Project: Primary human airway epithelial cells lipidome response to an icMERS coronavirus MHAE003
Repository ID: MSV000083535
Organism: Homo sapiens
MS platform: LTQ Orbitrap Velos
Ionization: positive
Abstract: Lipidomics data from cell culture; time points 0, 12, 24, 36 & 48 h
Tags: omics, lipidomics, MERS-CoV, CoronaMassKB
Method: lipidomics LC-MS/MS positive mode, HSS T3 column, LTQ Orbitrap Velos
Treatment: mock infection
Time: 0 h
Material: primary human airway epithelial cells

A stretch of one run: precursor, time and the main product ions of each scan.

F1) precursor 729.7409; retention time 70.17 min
[309.3830,4] / [351.4273,5] / [365.4001,7] / [379.3729,6] / [390.3784,11] / [391.4012,10] / [393.4822,6] / [407.4921,6] / [421.5109,7] / [435.5251,7] / [449.5002,6] / [463.5502,7] / [477.5697,10] / [519.6157,10] / [533.6583,8] / [543.7084,3] / [547.6881,9] / [561.6792,10] / [575.7938,7] / [589.7285,8] / [603.8096,8] / [617.7931,5] / [631.7834,6] / [645.7836,10] / [653.8494,3] / [659.8126,4] / [669.8015,6] / [671.8472,9] / [672.8550,3] / [673.7986,8] / [683.9421,4] / [687.9219,3] / [693.8899,12] / [710.9972,14] / [711.8668,100] / [712.5835,8]

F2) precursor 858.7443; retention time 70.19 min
[313.3663,2] / [533.6299,2] / [535.5653,32] / [537.6912,2] / [545.6213,2] / [547.6656,2] / [549.6375,47] / [559.5547,31] / [561.6147,15] / [563.6526,53] / [564.3779,2] / [573.6281,24] / [575.6714,11] / [577.6087,3] / [585.6420,9] / [587.6630,17] / [589.6508,100] / [590.5640,3] / [599.5804,7] / [601.4901,8] / [602.5725,4] / [603.5611,32] / [613.7072,3] / [615.6080,4] / [673.8722,2] / [801.8551,4] / [802.9302,5] / [823.8202,15] / [839.9938,9] / [841.1036,27] / [841.9092,61]

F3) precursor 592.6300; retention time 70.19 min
[270.2996,83] / [298.3704,93] / [336.3698,19] / [574.7709,100]

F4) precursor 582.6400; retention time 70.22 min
[563.8423,100] / [564.8115,14]

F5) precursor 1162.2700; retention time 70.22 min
[580.6372,51] / [581.6401,100] / [582.6437,51]

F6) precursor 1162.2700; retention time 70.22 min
[580.7748,50] / [581.7437,100] / [582.7167,51] / [583.3966,2]

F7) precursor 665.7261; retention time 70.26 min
[171.1429,14] / [227.1709,13] / [245.2566,13] / [300.3513,23] / [356.4172,100] / [553.4600,10] / [608.4999,23] / [609.4930,77] / [619.7584,15] / [630.7578,14] / [635.7116,7] / [646.8704,56] / [647.8126,88] / [648.8424,38]

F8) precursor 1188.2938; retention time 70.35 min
[296.3292,3] / [352.3928,2] / [562.6263,2] / [580.6373,100] / [581.6404,9] / [582.6454,5] / [590.6583,2] / [594.6526,61] / [606.6538,4] / [607.6559,10] / [608.6675,99]

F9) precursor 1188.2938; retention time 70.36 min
[580.7459,92] / [581.7346,10] / [582.7401,5] / [594.7714,52] / [606.7715,5] / [607.8278,10] / [608.7639,100] / [609.4718,4]

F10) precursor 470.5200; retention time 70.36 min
[114.1274,2] / [325.3658,2] / [338.3769,21] / [339.3807,71] / [340.3847,44] / [341.3960,37] / [342.3993,21] / [356.3877,27] / [357.3909,100] / [358.3940,56] / [425.4899,4] / [426.4930,2] / [470.5186,45]

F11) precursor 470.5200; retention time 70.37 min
[340.4032,64] / [341.4183,42] / [342.4146,7] / [357.4308,100] / [358.4432,25] / [426.5088,3]

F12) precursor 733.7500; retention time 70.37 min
[95.0848,3] / [97.1008,3] / [109.1009,5] / [111.1162,2] / [123.1165,5] / [155.1177,3] / [184.0727,100] / [185.0764,13] / [229.1565,2] / [425.3158,3] / [620.6722,3] / [621.5312,3] / [677.5972,13] / [715.7538,6] / [716.7599,4]

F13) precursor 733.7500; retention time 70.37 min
[156.0754,9] / [184.0048,22] / [185.1028,4] / [229.2550,3] / [338.3898,3] / [380.4188,2] / [393.4231,5] / [425.4108,2] / [463.1621,2] / [481.4730,3] / [578.7066,7] / [592.7239,3] / [619.8827,6] / [620.7664,14] / [650.8854,3] / [655.8660,2] / [660.7655,3] / [673.8154,8] / [674.7777,5] / [675.7997,7] / [676.7501,7] / [677.7083,47] / [686.9860,8] / [687.9098,3] / [688.8982,2] / [691.8531,3] / [696.9012,7] / [697.8330,11] / [698.9241,7] / [701.4388,3] / [702.9855,2] / [704.9675,2] / [706.0178,4] / [714.8699,42] / [715.8373,100] / [716.8491,59]

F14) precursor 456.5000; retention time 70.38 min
[300.3437,25] / [301.3373,100] / [302.3349,87] / [311.3864,4] / [368.4549,4] / [438.4055,2]

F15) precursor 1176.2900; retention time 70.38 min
[580.6377,45] / [581.6404,92] / [582.6438,48] / [594.6525,43] / [595.6562,100] / [596.6595,48]

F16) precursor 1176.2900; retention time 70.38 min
[567.7627,3] / [580.7966,51] / [581.7999,91] / [582.7832,45] / [594.8193,48] / [595.8146,100] / [596.8049,54] / [597.7692,2] / [609.8480,3]

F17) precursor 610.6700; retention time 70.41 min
[591.9420,100] / [592.9280,6]

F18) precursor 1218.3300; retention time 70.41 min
[591.6576,2] / [608.6682,51] / [609.6721,100] / [610.6753,49]

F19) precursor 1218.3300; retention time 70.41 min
[608.9625,54] / [609.8634,100] / [610.7986,55]

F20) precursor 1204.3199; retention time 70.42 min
[296.3295,2] / [352.3914,2] / [353.3958,2] / [591.6615,2] / [594.6530,55] / [595.6569,100] / [596.6597,46] / [608.6683,48] / [609.6722,98] / [610.6757,51]

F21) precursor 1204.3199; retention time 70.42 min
[594.7776,47] / [595.7627,97] / [596.7333,49] / [608.7665,52] / [609.7671,100] / [610.7517,53]

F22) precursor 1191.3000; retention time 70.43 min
[296.3314,2] / [297.3367,2] / [353.3944,2] / [580.6370,31] / [581.6406,99] / [582.6445,94] / [583.6477,28] / [596.6637,4] / [608.6686,30] / [609.6725,92] / [610.6758,100] / [611.6796,35]

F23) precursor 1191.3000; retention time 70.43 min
[580.7790,35] / [581.7750,94] / [582.7479,84] / [583.7480,30] / [595.8146,3] / [596.7449,4] / [608.7954,30] / [609.7830,95] / [610.7680,100] / [611.7325,34] / [612.3678,3]

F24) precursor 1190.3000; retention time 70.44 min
[296.3296,3] / [352.3890,2] / [580.6370,49] / [581.6402,99] / [582.6436,48] / [595.6613,2] / [608.6678,46] / [609.6718,100] / [610.6753,48]

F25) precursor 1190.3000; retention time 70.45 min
[580.7379,49] / [581.7412,92] / [582.7435,48] / [608.8148,48] / [609.7932,100] / [610.7648,54]

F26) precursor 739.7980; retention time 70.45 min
[132.1380,18] / [133.1411,3] / [608.6680,18] / [609.6725,100]

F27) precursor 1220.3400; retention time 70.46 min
[297.3345,2] / [592.6682,3] / [608.6689,17] / [609.6719,65] / [610.6755,100] / [611.6790,67] / [612.6818,14]

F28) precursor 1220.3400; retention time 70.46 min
[608.8363,17] / [609.8090,65] / [610.7899,100] / [611.7676,67] / [612.7900,18]

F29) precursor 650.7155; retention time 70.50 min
[139.0261,2] / [153.1401,4] / [167.0977,2] / [282.3077,4] / [295.3287,9] / [296.3190,5] / [300.3245,68] / [310.3673,18] / [323.3227,8] / [328.3280,6] / [338.4194,6] / [352.3812,7] / [356.4254,58] / [367.3757,3] / [368.3857,6] / [370.4195,20] / [398.4260,4] / [590.6503,2] / [608.7816,2] / [632.0168,7] / [632.8595,60] / [633.7613,100] / [634.4005,3]

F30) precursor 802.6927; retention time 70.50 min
[184.0423,31] / [520.1268,2] / [520.8125,3] / [522.5085,3] / [534.7593,3] / [564.7803,2] / [606.7355,4] / [608.7687,100] / [618.7858,3] / [661.7640,4] / [740.9658,3] / [743.1473,4] / [744.0074,2] / [744.9276,3] / [745.8235,10] / [746.8824,46] / [747.6801,2] / [756.9332,5] / [759.8409,3] / [766.8918,5] / [775.0961,2] / [784.2581,15] / [784.9003,85] / [785.9709,7]
